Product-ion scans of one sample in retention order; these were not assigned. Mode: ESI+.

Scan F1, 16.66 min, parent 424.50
mz = [323.270, 324.277, 341.282, 342.287, 357.277, 403.241, 415.150, 416.313, 417.318, 418.327]
intensity = [20, 7, 23, 5, 21, 5, 10, 100, 35, 7]

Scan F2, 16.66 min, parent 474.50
mz = [135.116, 184.073, 195.137, 416.316, 417.318, 434.328, 449.289, 456.305, 471.267, 472.281]
intensity = [35, 31, 44, 100, 32, 35, 33, 40, 27, 98]

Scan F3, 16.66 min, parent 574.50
mz = [464.286, 499.222, 555.183, 558.295, 559.301, 560.299, 561.317, 567.305, 568.145, 568.332]
intensity = [13, 34, 23, 100, 39, 18, 14, 16, 18, 16]

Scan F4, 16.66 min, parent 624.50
mz = [557.160, 558.161, 610.177, 612.185, 614.180, 615.184, 616.173, 617.177, 618.179, 619.172]
intensity = [9, 5, 6, 3, 9, 4, 100, 44, 11, 3]

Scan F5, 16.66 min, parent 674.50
mz = [610.140, 614.179, 616.174, 617.177, 618.179, 638.146, 654.131, 655.132, 661.278, 672.141]
intensity = [13, 8, 100, 44, 13, 8, 32, 12, 7, 7]

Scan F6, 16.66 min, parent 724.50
mz = [184.072, 611.144, 616.184, 654.133, 655.136, 656.129, 673.148, 701.131, 702.151, 710.431]
intensity = [26, 39, 41, 28, 100, 59, 36, 72, 30, 38]

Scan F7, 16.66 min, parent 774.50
mz = [184.073, 616.175, 617.178, 751.451, 755.458, 757.373, 758.229, 758.569, 759.570, 760.577]
intensity = [54, 42, 17, 20, 20, 21, 18, 100, 45, 17]

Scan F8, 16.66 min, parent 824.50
mz = [616.177, 617.182, 806.572, 807.560, 808.558, 812.497, 818.490, 819.380, 820.522, 821.518]
intensity = [100, 43, 68, 64, 43, 35, 42, 44, 90, 72]

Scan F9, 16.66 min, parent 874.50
mz = [416.310, 472.277, 542.313, 558.294, 616.173, 617.177, 854.452, 863.338, 867.632, 868.645]
intensity = [33, 28, 26, 54, 100, 53, 27, 27, 46, 26]

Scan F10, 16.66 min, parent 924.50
mz = [510.238, 616.172, 617.173, 654.142, 906.465, 907.450, 909.931, 911.443, 916.340, 922.460]
intensity = [21, 100, 29, 18, 18, 18, 18, 31, 21, 18]

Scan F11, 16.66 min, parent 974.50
mz = [542.327, 616.178, 617.182, 654.136, 655.138, 952.354, 963.327, 964.352, 965.344, 966.353]
intensity = [28, 62, 39, 48, 22, 29, 24, 100, 68, 50]

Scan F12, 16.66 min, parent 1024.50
mz = [558.287, 559.293, 582.309, 616.178, 617.176, 1002.310, 1003.325, 1005.321, 1007.383, 1018.069]
intensity = [63, 18, 14, 100, 32, 16, 15, 17, 17, 15]

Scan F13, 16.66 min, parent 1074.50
mz = [558.290, 616.176, 617.176, 618.194, 1050.511, 1051.506, 1051.809, 1062.685, 1064.483, 1070.523]
intensity = [28, 100, 49, 20, 34, 33, 17, 19, 37, 20]

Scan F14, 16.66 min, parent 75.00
mz = [53.002, 53.034, 58.028, 59.049, 60.051, 60.081, 61.034, 69.044, 70.067, 72.080]
intensity = [14, 9, 6, 100, 6, 8, 16, 33, 7, 6]

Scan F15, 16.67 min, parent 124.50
mz = [58.064, 59.048, 59.071, 65.036, 72.079, 73.065, 115.050, 118.085, 119.086, 121.026]
intensity = [56, 20, 16, 19, 17, 8, 7, 100, 7, 13]

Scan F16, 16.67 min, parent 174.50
mz = [107.046, 134.064, 135.045, 135.104, 149.023, 158.153, 161.094, 163.038, 167.092, 171.144]
intensity = [21, 15, 49, 25, 47, 100, 15, 18, 25, 15]

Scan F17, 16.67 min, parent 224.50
mz = [77.040, 79.055, 91.054, 93.071, 95.087, 119.050, 149.024, 159.064, 165.057, 205.159]
intensity = [34, 25, 30, 35, 24, 32, 100, 27, 31, 50]

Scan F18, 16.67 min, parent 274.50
mz = [57.070, 149.024, 150.027, 158.191, 201.048, 205.084, 252.266, 256.298, 270.316, 271.317]
intensity = [4, 100, 13, 7, 5, 7, 5, 11, 73, 18]

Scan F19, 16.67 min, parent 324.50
mz = [149.058, 269.214, 275.196, 282.275, 283.278, 293.207, 304.290, 312.320, 320.291, 321.286]
intensity = [54, 35, 66, 100, 34, 39, 27, 31, 39, 25]

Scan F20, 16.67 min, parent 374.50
mz = [85.026, 119.047, 149.021, 197.078, 237.110, 355.214, 357.272, 358.274, 365.287, 372.307]
intensity = [35, 23, 25, 12, 18, 9, 28, 10, 12, 100]

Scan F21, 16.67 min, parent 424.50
mz = [323.272, 324.274, 341.283, 357.278, 358.281, 410.330, 415.148, 416.316, 417.318, 418.320]
intensity = [21, 6, 22, 34, 11, 6, 9, 100, 34, 7]

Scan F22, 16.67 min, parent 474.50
mz = [135.115, 184.073, 195.138, 416.315, 417.315, 449.288, 456.308, 462.165, 471.273, 472.283]
intensity = [39, 37, 54, 75, 23, 37, 31, 28, 35, 100]

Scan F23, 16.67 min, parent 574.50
mz = [499.219, 523.219, 555.180, 558.294, 559.299, 560.304, 561.301, 566.326, 567.296, 568.147]
intensity = [25, 12, 22, 100, 38, 19, 12, 13, 11, 20]

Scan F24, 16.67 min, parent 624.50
mz = [355.069, 557.162, 558.162, 610.182, 611.181, 614.179, 615.182, 616.175, 617.179, 618.181]
intensity = [4, 9, 4, 6, 4, 7, 3, 100, 40, 11]

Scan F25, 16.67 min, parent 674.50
mz = [610.135, 614.185, 616.173, 617.175, 618.172, 638.158, 639.156, 654.133, 655.134, 672.135]
intensity = [12, 6, 100, 45, 8, 9, 5, 30, 12, 7]

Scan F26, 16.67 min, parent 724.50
mz = [611.150, 616.171, 617.168, 655.129, 656.131, 701.135, 702.132, 710.425, 711.422, 722.423]
intensity = [31, 51, 24, 100, 33, 64, 28, 42, 30, 24]

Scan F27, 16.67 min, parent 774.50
mz = [184.073, 616.166, 617.164, 755.425, 757.370, 758.570, 759.242, 759.574, 760.579, 770.514]
intensity = [56, 50, 18, 19, 22, 100, 25, 52, 22, 20]

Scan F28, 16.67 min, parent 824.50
mz = [510.234, 542.318, 616.167, 617.173, 805.454, 806.576, 807.572, 813.489, 820.513, 821.529]
intensity = [55, 62, 96, 42, 43, 89, 72, 43, 100, 62]

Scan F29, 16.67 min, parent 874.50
mz = [416.313, 510.241, 542.317, 558.293, 560.292, 616.175, 617.170, 853.388, 867.506, 867.641]
intensity = [46, 40, 43, 72, 27, 100, 56, 44, 27, 49]

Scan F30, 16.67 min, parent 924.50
mz = [558.285, 616.168, 617.172, 654.136, 901.573, 909.426, 910.255, 910.396, 917.514, 918.432]
intensity = [15, 100, 37, 14, 14, 17, 15, 17, 13, 16]

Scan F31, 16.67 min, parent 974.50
mz = [542.323, 616.172, 617.180, 654.132, 655.132, 952.350, 964.349, 965.348, 966.362, 967.349]
intensity = [49, 66, 36, 41, 28, 31, 100, 87, 47, 30]

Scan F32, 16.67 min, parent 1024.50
mz = [558.293, 559.293, 582.289, 614.176, 616.171, 617.175, 1002.283, 1005.400, 1007.380, 1024.508]
intensity = [32, 15, 16, 11, 100, 44, 13, 12, 12, 11]

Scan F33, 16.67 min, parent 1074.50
mz = [558.292, 616.172, 617.181, 1051.509, 1052.670, 1054.788, 1058.603, 1066.497, 1068.459, 1071.479]
intensity = [21, 100, 53, 30, 24, 23, 19, 22, 24, 40]

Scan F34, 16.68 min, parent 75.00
mz = [53.002, 53.037, 59.050, 60.053, 60.080, 61.030, 65.037, 69.045, 70.045, 72.080]
intensity = [20, 7, 100, 14, 12, 9, 9, 29, 10, 8]

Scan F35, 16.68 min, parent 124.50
mz = [58.064, 59.047, 59.071, 65.037, 73.064, 77.037, 114.089, 118.084, 121.027, 122.095]
intensity = [69, 37, 14, 21, 15, 15, 15, 100, 12, 22]

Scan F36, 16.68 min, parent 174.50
mz = [73.066, 107.049, 121.089, 135.044, 135.098, 149.022, 151.112, 158.093, 158.154, 163.123]
intensity = [27, 29, 22, 69, 28, 100, 45, 22, 99, 35]

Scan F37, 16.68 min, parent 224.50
mz = [91.053, 119.048, 149.021, 159.063, 165.052, 205.155, 207.149, 217.103, 219.169, 222.114]
intensity = [28, 49, 100, 50, 36, 51, 33, 29, 36, 34]

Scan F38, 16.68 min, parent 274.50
mz = [57.068, 121.026, 149.022, 150.025, 158.190, 205.086, 209.147, 256.298, 270.315, 271.317]
intensity = [5, 5, 100, 13, 5, 5, 4, 13, 75, 21]

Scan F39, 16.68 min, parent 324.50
mz = [149.056, 181.048, 269.208, 275.198, 282.275, 283.281, 293.207, 311.217, 312.324, 320.291]
intensity = [48, 36, 43, 66, 100, 30, 46, 33, 33, 32]

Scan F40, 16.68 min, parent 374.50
mz = [85.028, 119.048, 149.023, 197.082, 237.113, 351.188, 357.277, 365.282, 367.149, 372.310]
intensity = [15, 11, 12, 7, 8, 7, 20, 21, 17, 100]

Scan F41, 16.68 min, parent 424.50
mz = [323.273, 324.276, 341.284, 357.280, 358.282, 410.323, 415.149, 416.314, 417.321, 418.320]
intensity = [19, 6, 17, 37, 11, 7, 11, 100, 31, 6]

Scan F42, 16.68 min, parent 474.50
mz = [135.118, 184.074, 195.139, 416.316, 417.322, 434.326, 449.291, 456.308, 466.313, 472.284]
intensity = [31, 27, 34, 100, 34, 29, 30, 21, 22, 66]

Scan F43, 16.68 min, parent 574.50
mz = [464.277, 499.216, 555.180, 558.293, 559.294, 560.291, 561.299, 563.322, 568.148, 568.329]
intensity = [12, 29, 32, 100, 40, 23, 20, 15, 22, 12]

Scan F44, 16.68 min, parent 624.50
mz = [355.071, 557.166, 558.159, 610.182, 611.181, 612.179, 614.181, 616.177, 617.181, 618.181]
intensity = [3, 8, 5, 5, 5, 3, 8, 100, 37, 13]

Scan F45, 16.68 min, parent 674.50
mz = [610.140, 614.184, 616.178, 617.180, 618.184, 638.154, 654.135, 655.134, 661.276, 672.146]
intensity = [10, 6, 100, 41, 11, 9, 33, 13, 5, 8]

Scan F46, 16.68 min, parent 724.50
mz = [184.074, 611.140, 616.177, 654.133, 655.134, 656.129, 701.136, 702.127, 710.426, 711.446]
intensity = [31, 30, 32, 31, 100, 37, 89, 34, 42, 30]

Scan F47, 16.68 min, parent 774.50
mz = [184.073, 616.169, 617.182, 754.440, 758.224, 758.565, 759.224, 759.573, 760.216, 760.571]
intensity = [53, 59, 18, 20, 29, 100, 38, 65, 27, 33]

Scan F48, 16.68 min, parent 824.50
mz = [355.071, 558.294, 616.171, 617.174, 805.506, 806.560, 808.576, 817.444, 820.528, 821.533]
intensity = [38, 63, 100, 59, 36, 59, 37, 38, 82, 63]

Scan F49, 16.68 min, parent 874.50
mz = [416.314, 510.236, 542.311, 558.294, 616.176, 617.171, 863.382, 863.456, 867.657, 869.348]
intensity = [22, 23, 26, 48, 100, 36, 37, 27, 35, 26]

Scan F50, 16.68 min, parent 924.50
mz = [542.312, 558.297, 616.173, 617.179, 618.179, 654.128, 905.434, 908.301, 915.402, 919.502]
intensity = [16, 21, 100, 46, 16, 28, 16, 19, 26, 22]

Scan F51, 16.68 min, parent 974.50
mz = [520.283, 542.323, 616.176, 617.191, 654.134, 952.353, 964.345, 965.340, 966.358, 967.361]
intensity = [28, 35, 62, 27, 64, 35, 100, 79, 43, 27]

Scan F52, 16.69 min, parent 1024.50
mz = [558.302, 615.178, 616.174, 617.180, 1003.371, 1008.551, 1011.972, 1016.447, 1018.418, 1019.453]
intensity = [24, 12, 100, 38, 11, 13, 14, 12, 15, 15]

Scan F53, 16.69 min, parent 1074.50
mz = [616.172, 617.177, 618.178, 1050.500, 1052.508, 1054.479, 1063.316, 1064.472, 1068.414, 1069.316]
intensity = [100, 79, 26, 38, 17, 24, 20, 25, 20, 16]

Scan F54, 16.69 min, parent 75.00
mz = [51.025, 53.001, 59.050, 60.059, 60.082, 61.034, 65.037, 68.050, 69.046, 72.081]
intensity = [5, 11, 100, 4, 9, 9, 4, 7, 23, 9]

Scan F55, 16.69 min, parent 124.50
mz = [58.066, 59.049, 59.073, 65.040, 72.083, 73.064, 77.039, 91.057, 118.088, 119.084]
intensity = [79, 23, 21, 20, 21, 13, 13, 13, 100, 13]

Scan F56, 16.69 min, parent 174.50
mz = [91.054, 105.070, 133.066, 135.046, 149.023, 158.098, 158.154, 161.102, 162.108, 163.125]
intensity = [22, 23, 22, 45, 47, 26, 100, 19, 20, 28]

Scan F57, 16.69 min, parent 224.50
mz = [73.065, 77.038, 91.052, 119.046, 145.100, 149.023, 159.064, 205.158, 209.152, 220.180]
intensity = [25, 25, 33, 27, 26, 100, 34, 85, 26, 37]

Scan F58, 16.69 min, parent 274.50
mz = [57.068, 121.027, 149.021, 150.025, 158.187, 205.085, 251.161, 256.297, 270.313, 271.316]
intensity = [5, 4, 100, 16, 7, 8, 6, 10, 74, 15]

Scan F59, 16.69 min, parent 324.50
mz = [149.059, 181.048, 255.122, 269.209, 275.201, 282.277, 283.283, 293.209, 311.222, 320.296]
intensity = [59, 85, 48, 51, 83, 100, 33, 48, 40, 35]

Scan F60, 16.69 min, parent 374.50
mz = [85.029, 119.050, 149.024, 237.114, 351.179, 357.280, 365.155, 365.287, 367.150, 372.312]
intensity = [19, 9, 18, 8, 12, 19, 9, 21, 22, 100]

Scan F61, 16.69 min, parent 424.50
mz = [323.274, 341.284, 357.278, 358.280, 403.247, 410.321, 415.154, 416.314, 417.318, 418.319]
intensity = [20, 24, 41, 13, 6, 9, 10, 100, 37, 6]

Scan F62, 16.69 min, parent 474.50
mz = [135.115, 184.069, 195.135, 416.310, 434.322, 449.285, 456.304, 466.306, 471.263, 472.278]
intensity = [37, 29, 51, 78, 30, 36, 39, 36, 37, 100]

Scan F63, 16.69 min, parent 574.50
mz = [499.216, 553.304, 555.180, 555.291, 558.298, 559.299, 560.294, 561.316, 566.326, 568.150]
intensity = [27, 16, 32, 16, 100, 43, 20, 17, 17, 17]

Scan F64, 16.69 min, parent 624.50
mz = [355.070, 557.165, 558.170, 610.182, 612.180, 614.182, 615.182, 616.177, 617.181, 618.184]
intensity = [4, 9, 4, 6, 3, 9, 4, 100, 43, 11]

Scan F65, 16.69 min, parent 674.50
mz = [610.139, 614.178, 616.176, 617.177, 618.178, 638.156, 654.132, 655.138, 661.277, 672.146]
intensity = [14, 9, 100, 47, 13, 11, 40, 13, 10, 8]

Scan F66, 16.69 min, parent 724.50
mz = [611.150, 616.166, 617.185, 654.123, 655.133, 656.133, 701.129, 702.139, 710.433, 722.130]
intensity = [24, 33, 20, 20, 100, 39, 65, 19, 32, 23]

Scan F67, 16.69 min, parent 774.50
mz = [184.071, 616.178, 617.166, 751.440, 752.460, 757.374, 758.566, 759.564, 760.548, 771.364]
intensity = [76, 46, 26, 25, 28, 44, 100, 53, 28, 23]

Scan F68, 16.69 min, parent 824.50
mz = [510.234, 542.331, 616.174, 806.573, 807.283, 807.570, 808.390, 809.341, 820.516, 822.574]
intensity = [35, 36, 100, 62, 36, 45, 37, 40, 78, 41]

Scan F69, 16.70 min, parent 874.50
mz = [416.319, 542.322, 558.293, 614.183, 616.176, 617.178, 853.418, 863.479, 867.640, 868.585]
intensity = [34, 26, 31, 22, 100, 38, 27, 22, 38, 29]

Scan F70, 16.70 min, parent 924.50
mz = [472.283, 510.240, 616.177, 617.183, 654.128, 902.874, 904.467, 905.467, 909.284, 911.504]
intensity = [17, 20, 100, 36, 26, 24, 21, 18, 19, 24]

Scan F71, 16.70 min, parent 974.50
mz = [542.325, 616.173, 617.180, 654.127, 655.135, 958.836, 963.991, 964.345, 965.344, 966.363]
intensity = [25, 37, 25, 35, 18, 19, 18, 100, 54, 31]

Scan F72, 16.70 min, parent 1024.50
mz = [558.287, 559.284, 616.170, 617.177, 1001.427, 1003.414, 1007.622, 1008.469, 1009.176, 1013.564]
intensity = [21, 13, 100, 45, 12, 11, 12, 18, 11, 15]

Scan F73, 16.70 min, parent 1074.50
mz = [582.296, 616.175, 617.177, 1051.491, 1052.388, 1052.464, 1063.542, 1065.503, 1067.645, 1072.382]
intensity = [26, 100, 88, 40, 34, 32, 31, 33, 26, 27]

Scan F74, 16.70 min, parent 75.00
mz = [50.013, 51.021, 53.002, 55.050, 58.861, 59.049, 60.078, 61.042, 65.034, 69.043]
intensity = [7, 7, 14, 8, 5, 100, 5, 5, 9, 23]

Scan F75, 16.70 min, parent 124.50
mz = [58.065, 59.049, 59.072, 65.038, 72.082, 73.065, 106.065, 114.090, 118.086, 121.030]
intensity = [81, 33, 25, 18, 21, 16, 12, 13, 100, 16]

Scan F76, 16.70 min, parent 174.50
mz = [93.061, 105.067, 135.042, 149.022, 158.092, 158.152, 161.065, 162.109, 170.097, 172.092]
intensity = [24, 22, 53, 68, 22, 100, 23, 35, 23, 22]

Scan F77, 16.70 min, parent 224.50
mz = [55.053, 77.038, 79.051, 91.052, 93.068, 119.049, 149.022, 159.067, 165.055, 205.156]
intensity = [36, 49, 38, 62, 50, 42, 100, 43, 36, 80]

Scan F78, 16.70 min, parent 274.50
mz = [121.030, 149.023, 150.026, 158.191, 205.085, 209.152, 251.161, 256.298, 270.313, 271.318]
intensity = [5, 100, 13, 4, 8, 5, 11, 11, 61, 13]

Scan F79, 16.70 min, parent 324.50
mz = [149.058, 181.048, 255.120, 269.206, 275.201, 282.277, 293.209, 304.297, 309.215, 314.342]
intensity = [54, 98, 79, 34, 69, 100, 37, 34, 36, 37]

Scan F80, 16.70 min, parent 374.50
mz = [85.029, 149.023, 313.240, 351.178, 357.282, 358.278, 365.286, 367.152, 371.246, 372.311]
intensity = [18, 17, 7, 15, 25, 9, 28, 29, 10, 100]

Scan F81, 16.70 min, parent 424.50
mz = [323.271, 341.283, 357.277, 358.276, 403.244, 410.323, 415.150, 416.314, 417.318, 418.319]
intensity = [18, 21, 44, 11, 8, 9, 11, 100, 36, 8]

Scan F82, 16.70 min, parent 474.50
mz = [135.115, 184.072, 195.137, 416.313, 434.324, 449.287, 456.308, 462.158, 471.264, 472.280]
intensity = [35, 25, 47, 67, 24, 36, 36, 25, 37, 100]

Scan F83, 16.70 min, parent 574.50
mz = [499.218, 555.183, 555.291, 558.294, 559.300, 560.297, 561.307, 563.314, 567.293, 568.153]
intensity = [30, 24, 16, 100, 49, 21, 26, 16, 17, 21]

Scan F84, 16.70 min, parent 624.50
mz = [355.071, 557.162, 558.171, 610.183, 611.182, 614.180, 615.186, 616.175, 617.178, 618.181]
intensity = [3, 9, 4, 5, 3, 9, 4, 99, 100, 11]

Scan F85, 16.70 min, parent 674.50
mz = [610.140, 614.179, 616.176, 617.179, 618.181, 638.161, 654.134, 655.134, 661.274, 672.141]
intensity = [13, 11, 100, 49, 14, 10, 42, 18, 8, 9]

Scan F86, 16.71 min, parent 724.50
mz = [611.153, 616.180, 617.188, 654.127, 655.139, 656.135, 701.140, 702.142, 710.427, 711.434]
intensity = [34, 33, 25, 39, 100, 61, 65, 40, 40, 25]

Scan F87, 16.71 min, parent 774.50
mz = [184.072, 616.172, 617.187, 754.411, 757.378, 758.230, 758.563, 759.215, 759.559, 760.582]
intensity = [64, 56, 20, 19, 19, 19, 100, 26, 55, 21]

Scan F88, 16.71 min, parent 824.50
mz = [510.233, 616.180, 617.180, 801.399, 805.461, 806.568, 807.570, 818.460, 820.513, 821.521]
intensity = [35, 69, 43, 53, 35, 67, 45, 33, 100, 51]

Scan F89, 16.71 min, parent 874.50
mz = [558.292, 616.178, 617.187, 850.609, 863.421, 866.514, 867.482, 867.617, 868.651, 871.495]
intensity = [29, 100, 43, 27, 31, 30, 35, 32, 29, 36]

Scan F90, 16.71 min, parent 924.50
mz = [616.170, 617.174, 638.154, 654.133, 903.501, 910.384, 911.382, 915.493, 921.465, 922.462]
intensity = [100, 59, 32, 44, 22, 24, 24, 24, 36, 34]

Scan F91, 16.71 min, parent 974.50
mz = [616.174, 617.182, 654.132, 655.142, 656.128, 900.188, 952.367, 964.351, 965.353, 966.341]
intensity = [66, 27, 43, 27, 20, 22, 46, 100, 75, 33]

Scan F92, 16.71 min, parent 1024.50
mz = [416.212, 558.303, 616.182, 617.178, 1003.380, 1006.379, 1010.538, 1011.368, 1013.846, 1016.389]
intensity = [13, 22, 100, 28, 21, 18, 14, 13, 14, 18]

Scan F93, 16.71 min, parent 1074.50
mz = [616.176, 617.185, 654.136, 1050.513, 1051.503, 1056.472, 1057.549, 1064.477, 1064.604, 1071.500]
intensity = [100, 61, 26, 32, 45, 36, 28, 36, 26, 39]

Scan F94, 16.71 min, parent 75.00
mz = [53.003, 53.038, 59.050, 60.046, 61.039, 65.039, 68.048, 69.045, 70.068, 72.050]
intensity = [21, 5, 100, 7, 30, 9, 8, 12, 6, 5]

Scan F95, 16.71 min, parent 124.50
mz = [58.065, 59.049, 59.072, 65.037, 72.081, 73.066, 108.081, 117.056, 118.086, 121.029]
intensity = [78, 29, 20, 13, 14, 23, 11, 10, 100, 13]

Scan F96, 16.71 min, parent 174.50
mz = [107.050, 117.065, 135.044, 141.067, 149.023, 153.082, 158.099, 158.154, 163.037, 170.095]
intensity = [24, 34, 42, 21, 62, 21, 28, 100, 20, 23]

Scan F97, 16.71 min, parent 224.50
mz = [91.053, 93.068, 119.048, 149.022, 159.064, 165.054, 177.125, 205.157, 217.106, 222.109]
intensity = [28, 41, 32, 100, 26, 39, 25, 84, 25, 24]

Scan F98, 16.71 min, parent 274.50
mz = [57.070, 121.030, 149.024, 150.026, 158.192, 205.086, 251.166, 256.300, 270.317, 271.321]
intensity = [4, 5, 100, 15, 5, 7, 8, 9, 47, 9]

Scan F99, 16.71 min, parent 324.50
mz = [109.065, 149.060, 153.054, 181.049, 255.122, 275.201, 282.281, 293.212, 304.299, 311.208]
intensity = [28, 34, 25, 100, 65, 34, 54, 33, 24, 26]

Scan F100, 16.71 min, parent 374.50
mz = [85.026, 119.048, 149.023, 313.236, 351.179, 357.282, 365.287, 366.299, 367.153, 372.311]
intensity = [17, 8, 13, 11, 15, 14, 19, 9, 35, 100]

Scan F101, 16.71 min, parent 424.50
mz = [323.274, 341.286, 357.279, 358.281, 375.290, 403.248, 410.325, 415.150, 416.316, 417.322]
intensity = [20, 20, 50, 12, 9, 10, 8, 12, 100, 32]

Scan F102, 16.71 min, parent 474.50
mz = [135.116, 184.073, 195.137, 337.273, 416.316, 417.313, 449.287, 456.309, 466.311, 472.280]
intensity = [35, 32, 52, 35, 88, 33, 33, 33, 31, 100]

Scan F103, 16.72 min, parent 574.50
mz = [499.224, 553.316, 555.184, 555.292, 558.298, 559.301, 561.310, 563.320, 566.313, 568.146]
intensity = [23, 13, 20, 14, 100, 38, 19, 17, 14, 22]

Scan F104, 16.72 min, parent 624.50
mz = [355.071, 557.161, 558.159, 610.180, 612.185, 614.182, 615.184, 616.176, 617.180, 618.182]
intensity = [5, 9, 5, 7, 4, 9, 4, 100, 46, 12]

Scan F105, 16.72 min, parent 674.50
mz = [610.138, 614.184, 616.177, 617.178, 618.184, 638.160, 654.135, 655.134, 661.279, 672.136]
intensity = [13, 10, 100, 42, 15, 9, 34, 12, 7, 10]

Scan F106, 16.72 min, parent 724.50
mz = [611.139, 616.168, 655.127, 656.132, 676.126, 692.083, 701.149, 710.422, 712.450, 722.435]
intensity = [21, 37, 100, 40, 23, 24, 62, 31, 20, 28]

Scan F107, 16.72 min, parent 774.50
mz = [184.073, 616.172, 617.186, 751.454, 752.468, 756.525, 757.378, 758.568, 759.561, 760.214]
intensity = [51, 49, 20, 25, 18, 20, 26, 100, 45, 22]

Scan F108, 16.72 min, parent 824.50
mz = [510.236, 616.170, 617.178, 806.576, 807.569, 816.515, 817.465, 818.485, 820.529, 821.520]
intensity = [44, 96, 61, 83, 46, 40, 66, 48, 100, 49]

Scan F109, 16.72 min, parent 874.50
mz = [472.282, 558.297, 616.174, 617.187, 852.794, 854.510, 868.021, 871.497, 872.170, 872.555]
intensity = [28, 35, 100, 43, 35, 30, 25, 26, 27, 26]

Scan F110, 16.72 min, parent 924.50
mz = [510.229, 616.175, 617.176, 638.162, 654.137, 901.402, 904.556, 905.494, 911.543, 922.011]
intensity = [20, 100, 52, 16, 19, 20, 17, 18, 18, 17]

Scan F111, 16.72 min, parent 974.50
mz = [616.176, 617.184, 654.132, 655.140, 955.457, 958.858, 964.353, 965.352, 966.351, 971.535]
intensity = [100, 38, 66, 44, 37, 38, 79, 82, 36, 31]

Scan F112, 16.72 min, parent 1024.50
mz = [558.294, 614.200, 616.174, 617.178, 1008.580, 1009.534, 1016.567, 1018.428, 1019.358, 1022.498]
intensity = [20, 18, 100, 37, 16, 22, 14, 19, 23, 16]

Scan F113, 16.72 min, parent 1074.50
mz = [616.176, 617.181, 618.181, 1050.493, 1051.509, 1054.295, 1061.606, 1066.277, 1067.634, 1071.472]
intensity = [100, 58, 23, 30, 23, 21, 20, 22, 23, 21]

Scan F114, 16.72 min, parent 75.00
mz = [50.013, 53.002, 53.037, 55.050, 58.071, 59.048, 60.080, 61.026, 61.037, 69.044]
intensity = [5, 10, 8, 5, 5, 100, 7, 8, 8, 22]

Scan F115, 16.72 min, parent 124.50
mz = [58.064, 59.047, 59.072, 65.038, 72.080, 73.064, 77.037, 114.090, 118.084, 122.095]
intensity = [63, 32, 15, 22, 12, 11, 12, 9, 100, 15]

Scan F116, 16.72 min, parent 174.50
mz = [73.066, 107.052, 117.060, 133.066, 135.044, 135.096, 149.023, 158.155, 162.116, 163.124]
intensity = [22, 26, 18, 19, 42, 28, 72, 100, 22, 17]

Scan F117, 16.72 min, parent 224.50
mz = [91.055, 93.070, 95.086, 149.024, 159.066, 163.073, 165.057, 177.057, 205.158, 206.163]
intensity = [24, 22, 22, 100, 43, 23, 38, 28, 85, 29]

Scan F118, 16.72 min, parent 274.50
mz = [57.070, 149.025, 150.029, 158.190, 205.087, 209.154, 251.164, 256.301, 270.317, 271.320]
intensity = [4, 100, 9, 4, 7, 5, 11, 7, 40, 9]

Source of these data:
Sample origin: Homo sapiens
Mass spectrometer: TripleTOF 5600+
Material: serum
Clinical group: NASH with hepatocellular carcinoma
Method: SWATH positive mode
Study: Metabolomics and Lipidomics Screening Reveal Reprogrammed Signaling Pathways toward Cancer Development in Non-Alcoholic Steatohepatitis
